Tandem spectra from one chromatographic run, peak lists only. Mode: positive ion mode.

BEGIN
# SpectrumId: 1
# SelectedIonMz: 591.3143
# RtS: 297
peak_mz   abundance
147.1059  1186
170.0611  1256
171.0815  1204
201.1300  1151
232.1760  1327
265.1856  1292
284.1558  1256
299.1310  1876
300.1463  2070
334.1881  1310
392.1917  1681
406.2143  2089
421.2321  2903
422.2385  1752
422.6997  1310
464.2146  10000
465.2265  6372
466.2290  6851
467.2361  2937
490.2726  1221
589.2988  1947
591.3126  3257
END

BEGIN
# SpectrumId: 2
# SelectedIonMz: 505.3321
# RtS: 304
peak_mz   abundance
58.9853   1252
107.0895  1055
113.0791  1038
121.1012  1074
136.0065  1074
146.0929  1038
164.9265  1234
175.1487  1127
197.1259  1055
201.1231  1180
217.1790  1055
221.1518  984
228.0603  1199
229.1894  1038
230.0971  1038
233.1618  1055
289.1000  984
369.2856  1091
384.2209  1288
413.2765  1002
502.4211  1074
505.3322  10000
END

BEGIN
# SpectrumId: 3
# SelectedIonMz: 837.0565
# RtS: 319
peak_mz   abundance
373.2727  276
426.3156  242
429.2548  422
431.2770  10000
431.3445  235
432.2807  2517
433.2811  216
632.4131  210
632.9129  305
633.9225  201
END

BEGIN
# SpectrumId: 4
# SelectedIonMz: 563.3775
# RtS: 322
peak_mz   abundance
95.0827   1147
110.0723  1066
111.1238  840
121.0837  1018
121.1012  1082
123.1177  872
128.0586  1163
143.0836  856
173.0661  1034
177.0533  921
188.0860  889
214.9612  1050
256.1678  1082
284.1529  905
307.1378  905
337.1898  1002
352.1166  1018
362.1730  1034
420.2240  1034
443.0982  1099
458.2518  1260
563.3768  10000
END

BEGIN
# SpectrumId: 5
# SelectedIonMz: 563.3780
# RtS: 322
peak_mz   abundance
100.9471  889
134.9976  921
151.0036  953
176.0680  921
185.1326  1018
188.9975  937
189.1779  1163
191.1763  921
207.0438  986
225.0949  937
229.1191  1357
250.1645  1196
271.1200  856
271.1691  986
277.8250  889
381.2068  1034
383.6559  1212
391.2821  953
417.1243  889
457.2563  1115
459.0731  1115
563.3768  10000
END

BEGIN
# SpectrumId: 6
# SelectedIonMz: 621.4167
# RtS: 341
peak_mz   abundance
84.0796   1707
120.0926  1322
122.0983  1418
123.1152  1226
125.9993  1370
136.0015  1202
142.9382  1466
152.0139  1346
173.1258  1443
199.1765  1298
239.0839  1250
245.1743  1322
263.1015  1226
271.1227  1226
298.1323  1274
306.0754  1346
310.1718  1610
355.2409  1490
416.2551  1226
519.2177  1274
520.9540  1298
621.4158  10000
END

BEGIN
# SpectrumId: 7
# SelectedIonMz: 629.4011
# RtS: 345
peak_mz   abundance
130.0660  1002
159.1145  934
161.1293  968
167.0289  1086
183.1136  1069
187.1490  1069
209.1570  934
257.1482  1155
261.1193  934
301.1538  917
303.1648  951
344.6879  968
422.3408  1002
424.6972  1104
427.1874  951
467.1191  1036
496.1574  1002
524.3038  1104
527.8647  1002
540.2310  1256
575.2626  934
629.4047  10000
END

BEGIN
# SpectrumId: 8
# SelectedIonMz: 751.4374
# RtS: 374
peak_mz   abundance
124.0346  1225
143.0834  1604
149.0703  1492
183.1433  1292
186.0683  1180
247.1051  1158
335.2139  1492
349.8333  1225
380.1207  1313
391.2504  1113
437.1947  10000
438.1920  3630
439.1941  1403
445.2091  1403
453.1675  1292
622.0381  1180
635.0002  1202
657.2116  1180
675.2308  1136
677.9299  1180
709.9808  1158
749.4562  1136
END

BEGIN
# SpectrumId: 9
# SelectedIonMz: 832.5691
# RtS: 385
peak_mz   abundance
87.0585   945
97.1036   1107
184.0725  877
268.2645  1025
299.2572  5088
299.2962  877
300.2580  3145
422.2670  3738
423.2729  2983
437.1937  7583
437.2672  1080
438.1914  3103
438.2509  1025
438.6772  945
439.2008  999
440.2761  10000
441.2806  4102
442.2866  1282
443.2355  1025
479.7615  918
517.3199  864
620.4176  1012
END

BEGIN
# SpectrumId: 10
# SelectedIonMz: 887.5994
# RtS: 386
peak_mz   abundance
104.1031  933
194.9964  694
240.9167  648
304.0240  470
357.2789  956
358.2828  840
413.2666  979
415.3438  486
483.3214  547
490.5723  563
491.2612  1057
492.2819  486
492.3225  470
493.2530  486
493.2688  602
493.2872  517
494.3260  2576
495.1664  624
495.3083  10000
496.3079  5083
637.2766  517
823.5192  547
END

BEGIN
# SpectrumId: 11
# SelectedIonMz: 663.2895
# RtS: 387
peak_mz   abundance
114.0896  1122
135.1154  1909
151.1454  1105
155.0131  1541
188.1404  1206
211.0416  1525
229.0471  1776
233.1435  1072
235.9748  1089
247.0521  1792
278.1332  1055
291.0040  2128
291.0398  1390
293.2823  1356
337.2743  10000
338.2767  3167
438.7360  1172
447.2263  1876
473.2402  1055
473.2733  1122
624.8576  1139
631.4340  1055
END

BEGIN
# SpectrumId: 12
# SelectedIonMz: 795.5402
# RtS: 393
peak_mz   abundance
133.0966  1320
204.1054  1255
210.8829  1000
256.1613  1021
282.2761  958
302.1174  1021
309.1267  1064
317.0653  1064
337.2262  1149
343.1363  979
361.2920  1107
366.2625  1213
474.2398  1021
485.2202  1107
500.2735  1340
528.3085  1213
599.3735  1107
645.0890  1042
711.0518  979
720.0275  1000
730.1119  979
795.5493  10000
END

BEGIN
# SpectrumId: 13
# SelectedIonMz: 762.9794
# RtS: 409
peak_mz   abundance
104.1057  3145
105.1205  844
184.0774  786
201.1201  844
219.1342  659
373.9642  648
403.7382  693
459.2462  1064
476.7753  717
478.3261  751
496.3189  890
497.1855  844
502.1934  751
511.3445  786
515.3080  636
515.3666  994
516.8162  636
518.3212  10000
519.3250  1538
521.7855  693
609.4011  717
762.9882  1746
END

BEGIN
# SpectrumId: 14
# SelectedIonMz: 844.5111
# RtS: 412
peak_mz   abundance
104.1048  2083
117.0899  1069
118.0837  1107
139.1094  1125
142.0888  1238
175.1248  1257
196.1388  994
207.2095  1050
233.1706  1107
274.8771  1426
321.3053  1013
375.2529  1013
385.2263  1032
459.2545  2139
496.3390  1801
517.3131  1295
518.3170  10000
519.3200  2664
544.3351  1444
593.5422  1238
633.2580  1125
831.6047  994
END

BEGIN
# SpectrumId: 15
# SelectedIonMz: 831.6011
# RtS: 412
peak_mz   abundance
98.9695   1437
104.1059  3066
105.1094  1796
117.0899  1381
186.0818  1851
291.2159  1630
313.1481  1962
339.2841  1658
361.0989  1713
439.3396  1713
459.2470  3123
461.2474  1520
499.2485  1768
500.2394  1879
505.2358  1464
518.3182  10000
519.3264  2404
528.3307  1713
563.4616  2045
565.2419  1575
611.6061  1492
719.0242  1381
END

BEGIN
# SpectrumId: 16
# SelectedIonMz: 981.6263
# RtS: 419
peak_mz   abundance
104.1064  1353
292.9419  623
344.2306  623
403.1313  610
428.8409  623
438.3029  676
480.3546  756
482.3525  650
485.2583  1207
486.2670  942
502.3257  1432
504.3383  623
505.2852  610
522.3568  676
537.2645  729
538.4174  782
544.3349  10000
544.4127  1393
545.3403  1420
545.3970  902
581.2812  637
868.4923  650
END

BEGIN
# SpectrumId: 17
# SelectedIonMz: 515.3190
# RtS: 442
peak_mz   abundance
97.0646   774
104.1049  905
113.0981  803
119.0905  978
124.9374  905
125.1308  861
143.0141  861
155.0176  847
165.0822  730
176.9924  774
198.9525  1154
220.8533  730
251.0752  949
272.1357  1080
273.2255  905
338.1138  891
379.2185  774
422.3740  745
432.1821  730
457.2928  774
473.1495  759
515.3152  10000
END

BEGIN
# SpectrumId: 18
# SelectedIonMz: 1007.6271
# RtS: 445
peak_mz   abundance
341.3003  2529
342.1501  1658
342.3248  1826
394.2556  1602
421.2838  1517
437.2051  1686
459.8827  2388
464.3142  3174
465.3112  1517
465.3897  2023
479.9885  1545
482.3255  10000
483.3280  3398
504.3698  1573
513.2480  1882
515.3126  1545
517.2843  2668
523.3125  1714
524.3742  2922
526.2832  5308
629.1882  1770
633.2436  1545
END

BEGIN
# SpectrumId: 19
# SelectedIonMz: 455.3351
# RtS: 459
peak_mz   abundance
68.8952   851
107.0465  893
115.0382  2788
116.0387  824
119.0928  1016
125.1243  811
147.1184  824
159.1153  701
189.1644  714
203.1795  811
215.0314  783
215.1773  701
222.1701  714
225.1668  728
265.1378  701
323.2546  714
353.4387  756
357.2759  728
358.2346  728
411.2911  728
425.3294  728
455.3330  10000
END

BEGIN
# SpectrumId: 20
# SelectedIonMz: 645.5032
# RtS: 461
peak_mz   abundance
110.0702  856
140.0679  797
154.0948  594
250.0264  737
258.1218  701
263.0668  749
304.3121  666
323.2459  1379
324.2629  654
343.2180  1296
345.2373  10000
345.2866  606
346.2404  3069
346.2732  2177
347.2157  1201
347.2895  583
348.0106  583
348.2368  904
349.2651  1653
363.1762  666
369.2437  701
581.3873  630
END

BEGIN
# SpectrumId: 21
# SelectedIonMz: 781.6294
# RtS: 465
peak_mz   abundance
65.0641   927
153.1265  881
177.1697  791
219.1667  802
267.0863  734
320.2589  723
321.2376  10000
322.2413  2203
323.2076  667
323.2551  7163
324.2564  2169
325.2314  1051
435.1833  712
479.3183  814
480.2630  689
481.3639  2452
482.3644  916
483.3741  689
504.2047  689
777.5544  1333
777.6007  689
779.5313  1345
END

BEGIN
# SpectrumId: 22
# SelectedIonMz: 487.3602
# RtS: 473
peak_mz   abundance
142.9457  728
183.0010  714
229.1152  756
247.0836  714
258.0547  616
262.1101  980
277.1034  616
303.1307  616
313.2823  1218
321.1989  742
321.2370  784
343.2138  742
373.2308  700
399.1861  630
429.3355  883
440.2074  686
445.2516  700
445.3397  952
475.2275  728
479.8060  742
484.3451  966
487.3615  10000
END

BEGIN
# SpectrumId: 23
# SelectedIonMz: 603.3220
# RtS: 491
peak_mz   abundance
120.9698  1438
127.0750  1504
164.9570  1217
165.1000  1615
166.9107  1305
169.1034  1217
176.9870  1283
211.1512  1504
221.1545  1327
232.1276  1681
247.0395  1748
265.0454  1903
265.2602  1239
292.0884  1239
323.1946  10000
324.1978  2544
327.0785  1305
339.2877  1460
459.2464  1969
483.3606  1305
565.2657  1438
603.3195  4424
END

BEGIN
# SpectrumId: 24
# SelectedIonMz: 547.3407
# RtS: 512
peak_mz   abundance
97.1195   1566
98.9812   1410
123.0384  1230
129.0571  1186
144.0435  1320
145.0853  1320
155.0086  3020
171.1156  1499
178.1183  1320
193.0253  1252
210.9234  1208
211.0333  1588
232.0917  1186
281.0710  2192
290.1286  1252
317.2956  1454
320.1774  1208
343.1550  1276
355.3320  1230
481.8679  1298
484.3321  1163
545.3994  10000
END

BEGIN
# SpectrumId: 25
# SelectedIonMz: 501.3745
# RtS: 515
peak_mz   abundance
87.0457   1027
132.0872  878
135.1109  774
179.1093  908
182.1013  774
219.1346  789
240.2080  714
257.1584  833
257.7197  744
283.1588  699
283.2692  789
289.7733  744
295.1683  729
314.2085  714
315.2206  893
316.9241  833
331.2230  759
353.1172  804
373.2656  729
463.3315  1414
479.3100  893
501.3763  10000
END

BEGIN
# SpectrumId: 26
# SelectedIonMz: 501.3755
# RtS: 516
peak_mz   abundance
107.9678  967
133.0899  599
176.0815  804
198.1545  586
211.0997  586
227.1219  681
235.1667  681
277.1434  913
305.1695  668
312.1894  750
343.2400  654
363.3016  722
373.3118  613
400.3233  954
401.2147  613
402.2267  681
433.2993  613
434.3675  790
463.3201  1581
499.3411  1499
499.4053  817
501.3747  10000
END

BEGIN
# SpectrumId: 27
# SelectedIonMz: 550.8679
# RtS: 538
peak_mz   abundance
71.9562   7114
89.0603   5464
133.0759  8765
164.9318  5771
184.2213  6392
197.1177  7114
199.1379  7939
203.1227  5669
204.1227  6699
223.0717  7217
265.1733  6597
268.9709  6084
297.0668  5361
298.9267  6187
355.0713  5361
356.0632  6392
377.2627  5361
395.2523  5669
397.0684  5771
492.7065  7217
506.6992  5669
549.3215  10000
END

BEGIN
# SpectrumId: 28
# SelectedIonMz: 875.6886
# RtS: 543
peak_mz   abundance
127.1538  1349
265.1702  1071
357.1670  1071
362.2113  1131
377.2706  1111
384.1552  1210
388.2335  1111
407.2496  1608
419.2307  1151
449.3396  5020
449.3933  1071
449.4439  1310
461.2359  1151
466.4504  1071
467.3497  10000
468.3560  1349
469.3470  1250
537.3958  2380
538.3998  1587
545.7540  1031
575.4931  1131
649.0746  1250
END

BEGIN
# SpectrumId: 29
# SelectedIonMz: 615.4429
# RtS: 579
peak_mz   abundance
54.9719   1111
89.0600   1426
114.1383  1153
142.9407  1614
177.1139  1111
200.8635  1174
279.1583  1362
283.0812  1426
289.0996  1237
313.3029  1174
314.3029  1132
316.9976  1362
329.1849  1153
340.7780  1321
376.0620  1426
385.3082  1488
431.3430  1111
513.4276  1090
598.4485  1342
611.9011  1111
613.4011  1447
615.4431  10000
END

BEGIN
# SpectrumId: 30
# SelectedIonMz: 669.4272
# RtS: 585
peak_mz   abundance
117.0879  1736
145.0833  1193
175.1486  1140
177.1219  1248
186.1199  1121
200.1237  1356
203.1274  3308
229.1450  4485
233.1768  1573
235.1510  1428
258.1763  1284
261.1823  1953
292.1938  1356
309.1614  1266
397.2180  1465
411.3299  1176
483.3727  1356
516.3146  1085
590.3795  1302
653.4606  1320
666.7810  1140
669.4312  10000
END

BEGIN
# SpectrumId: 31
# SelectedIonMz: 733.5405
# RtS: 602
peak_mz   abundance
77.0550   1537
87.0457   1255
117.0901  1169
127.0910  1190
173.1264  1428
184.0779  1862
214.1374  1147
223.1430  1321
268.8112  1125
295.1205  1277
340.9640  1125
344.7958  1321
367.2489  1234
415.2554  1104
429.2947  1104
537.4084  1472
577.3113  1125
602.4198  1342
641.2281  1190
663.3322  1299
689.4547  1190
733.5419  10000
END

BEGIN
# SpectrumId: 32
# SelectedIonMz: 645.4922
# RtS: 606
peak_mz   abundance
126.0935  1042
140.0702  1042
181.9510  1243
226.9568  1005
236.9470  1115
254.1862  951
284.8143  1261
334.1087  914
336.1539  1152
421.7778  933
449.2326  933
453.3203  1407
475.3184  987
481.2460  1115
545.6324  987
566.7655  1152
627.4047  1207
629.3580  1152
638.7583  951
641.5899  1005
643.4823  1097
645.4899  10000
END

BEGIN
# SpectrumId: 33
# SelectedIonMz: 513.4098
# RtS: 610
peak_mz   abundance
101.0567  1570
120.0030  1053
149.1307  1013
196.1358  1116
210.0777  1219
248.9643  1219
256.2664  1157
283.2607  1013
284.2627  1095
298.2146  1116
307.8864  1364
336.8640  1053
344.1267  1301
345.1415  992
371.1679  1157
397.7881  992
457.2637  1116
469.2777  1157
497.7875  1116
506.9971  1178
511.2896  992
513.4091  10000
END

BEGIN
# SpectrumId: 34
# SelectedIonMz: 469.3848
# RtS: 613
peak_mz   abundance
137.0539  870
149.1382  673
154.0773  786
161.0082  589
197.0670  715
230.0637  729
234.1886  659
242.8426  856
284.8097  800
341.3157  743
349.2795  687
382.2396  757
413.3730  814
430.2250  828
436.3323  828
436.5026  729
466.3719  1290
467.2309  673
467.2996  645
467.3383  673
467.5317  673
469.3852  10000
END

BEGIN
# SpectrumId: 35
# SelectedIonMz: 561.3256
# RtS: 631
peak_mz   abundance
140.8996  896
170.9881  932
175.9731  1309
176.0692  1057
185.8950  896
210.9955  914
228.0482  1309
265.1698  842
290.9449  878
314.8745  842
315.1886  1093
372.2021  1129
391.2036  968
419.2260  986
515.3260  932
515.3850  842
517.1510  932
558.8335  896
559.3832  2705
559.4633  1093
559.5216  2275
561.3267  10000
END

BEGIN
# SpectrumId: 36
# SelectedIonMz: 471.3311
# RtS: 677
peak_mz   abundance
119.0888  1969
176.0661  1531
185.8821  1469
203.8989  1500
224.0919  1687
244.8522  1500
249.9864  1750
287.1609  1625
311.1548  1781
322.2162  1469
341.2219  1625
343.1303  1750
344.1252  1625
355.1458  1375
372.1652  1406
405.1752  1562
411.2760  1969
431.0274  2188
433.4534  1500
469.3376  1594
469.3886  2094
471.3322  10000
END

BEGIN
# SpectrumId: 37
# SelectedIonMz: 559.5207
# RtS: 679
peak_mz   abundance
87.0422   1152
90.9785   1017
95.8603   1190
167.1093  883
184.8896  2803
199.1607  1056
215.0638  902
218.0858  883
246.1602  979
250.7442  883
280.9593  1132
284.8276  1439
287.9933  883
330.8352  1113
362.3065  1094
391.2913  883
515.3167  1421
516.3348  902
557.4257  941
557.4587  1036
557.5437  1209
559.5202  10000
END

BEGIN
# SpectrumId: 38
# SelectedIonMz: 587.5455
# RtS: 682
peak_mz   abundance
90.9761   1181
132.9885  1161
140.0628  1588
178.9943  1426
184.8903  1161
200.9506  1202
226.9443  1304
233.1885  1141
290.9747  1588
314.8420  1161
333.2146  1018
355.0911  1018
357.1092  1059
375.1408  1039
401.2370  1039
417.4035  1141
422.9165  1080
437.2706  1222
479.9091  1242
494.5729  1181
499.4344  1242
587.5440  10000
END

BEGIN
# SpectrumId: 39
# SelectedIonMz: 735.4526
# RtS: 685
peak_mz   abundance
117.0918  1508
177.0903  1160
182.0529  1207
186.1363  1647
206.8894  1276
216.9153  1299
218.9196  1276
226.9589  1207
284.8066  1276
292.2246  1207
328.0251  1322
357.1815  1160
363.2519  1276
371.1597  1276
373.0348  1230
429.8545  1554
431.8846  1461
438.7861  1183
452.2881  1252
509.1402  1207
733.4998  2876
735.4515  10000
END

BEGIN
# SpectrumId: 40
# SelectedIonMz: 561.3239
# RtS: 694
peak_mz   abundance
169.0800  1274
180.8931  1299
184.8797  1372
198.0532  1642
206.8882  1642
279.0851  1422
279.1649  1765
282.2823  1691
284.9773  1250
308.7558  1790
310.3083  1299
312.9792  1323
337.2329  1274
365.2620  1201
422.9250  1274
469.3169  1422
515.2968  1348
516.2961  1471
559.3750  7085
559.5111  10000
559.5847  1177
561.3239  8062
END

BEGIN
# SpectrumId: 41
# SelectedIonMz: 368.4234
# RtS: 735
peak_mz   abundance
86.0284   705
115.9635  623
151.1428  611
162.0491  505
163.0223  858
183.1889  470
184.1687  611
184.8933  458
211.0732  646
211.1223  658
233.1129  564
233.2222  799
243.1742  564
245.0781  529
289.0354  646
292.1971  670
300.6952  670
324.3255  1422
324.3841  658
325.3445  740
329.2030  611
368.4213  10000
END

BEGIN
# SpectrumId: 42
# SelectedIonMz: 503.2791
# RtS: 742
peak_mz   abundance
82.0213   1146
126.0254  1189
162.0494  1125
172.9733  1189
174.9765  1359
175.0422  1316
176.0669  1359
179.0706  1528
190.0525  1381
281.0463  1104
297.9729  1146
320.8675  1168
371.1532  1932
371.1953  1146
399.2304  1677
408.4303  1274
437.1992  1252
457.2757  1890
501.2429  1189
501.3323  1210
501.3770  1359
503.2786  10000
END

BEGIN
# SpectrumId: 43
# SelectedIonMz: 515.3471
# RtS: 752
peak_mz   abundance
96.9192   1449
107.1281  1221
132.9881  1160
135.0062  1180
140.9791  1284
163.0191  1366
174.0551  1324
176.0652  1407
187.0341  1056
211.0378  1097
219.0950  1387
226.9437  1946
275.0508  1160
275.1596  1035
311.3099  1284
325.8417  1077
343.1199  1056
365.1772  1284
399.2952  1118
473.3116  1160
479.2723  1014
515.3535  10000
END

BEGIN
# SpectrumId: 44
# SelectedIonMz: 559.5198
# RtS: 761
peak_mz   abundance
80.9632   1841
148.9420  1877
162.0534  1877
162.9999  2600
183.0685  1841
226.9542  3286
257.9082  2634
284.2941  2058
291.2270  2130
299.9830  2094
319.1044  2527
383.1429  2094
426.9669  1913
457.2912  1877
487.3365  1986
500.9259  2166
503.3580  1913
515.3176  4946
554.5242  1877
557.4291  3032
557.5189  2202
559.5174  10000
END

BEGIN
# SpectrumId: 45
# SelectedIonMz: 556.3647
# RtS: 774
peak_mz   abundance
133.0820  4453
158.9613  3767
161.0200  4314
185.1168  3767
216.9194  8218
225.0697  3630
226.9505  10000
243.9361  5137
266.8963  4453
284.9659  3767
383.8600  3972
402.9974  4795
421.2324  4385
437.4104  4041
439.1999  4795
491.4902  3972
497.9454  3699
509.4735  4590
517.0891  4521
553.3486  7397
554.3350  6646
554.4149  5684
END

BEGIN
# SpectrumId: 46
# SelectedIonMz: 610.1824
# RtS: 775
peak_mz   abundance
149.0443  2191
167.0549  1411
221.0847  2524
222.0833  1085
225.0412  830
239.0941  4148
266.9991  1270
281.0532  1290
282.0491  908
285.0079  3093
286.0091  922
287.0035  1716
299.0611  4858
300.0639  865
301.0596  1298
355.0690  10000
356.0683  4106
357.0675  1709
400.9846  1107
415.0382  1461
418.9944  2007
490.0580  986
END

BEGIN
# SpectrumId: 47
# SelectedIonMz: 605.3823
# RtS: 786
peak_mz   abundance
123.1131  965
271.1458  1191
329.2101  822
333.2077  1109
353.3293  1006
365.2089  986
369.1857  965
389.1808  903
403.1310  1150
515.3256  986
537.3920  10000
537.4604  1171
537.5590  739
538.3976  4148
539.3981  1109
540.3926  1129
541.2525  1068
543.4375  698
602.4084  801
603.4033  4292
603.4437  1499
605.3865  2053
END

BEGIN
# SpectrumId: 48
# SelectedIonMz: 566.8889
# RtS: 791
peak_mz   abundance
84.8710   983
90.9758   1068
158.9642  5151
161.0162  1068
164.9191  983
177.1223  1324
197.0257  1068
202.9515  1004
215.2268  1025
224.0110  940
226.9513  10000
227.9557  1324
228.9560  961
239.1956  1154
282.1797  1603
282.2799  1282
296.8683  1239
308.8372  1666
503.8040  1068
563.5906  1047
564.6199  1304
565.3239  1025
END

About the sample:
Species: Mus musculus
MS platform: maXis
Method: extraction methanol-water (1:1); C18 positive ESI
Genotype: specific pathogen free
Sex: female
Extract: methanol-water (1:1)
Health: healthy
Data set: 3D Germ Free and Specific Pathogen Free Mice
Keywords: mouse
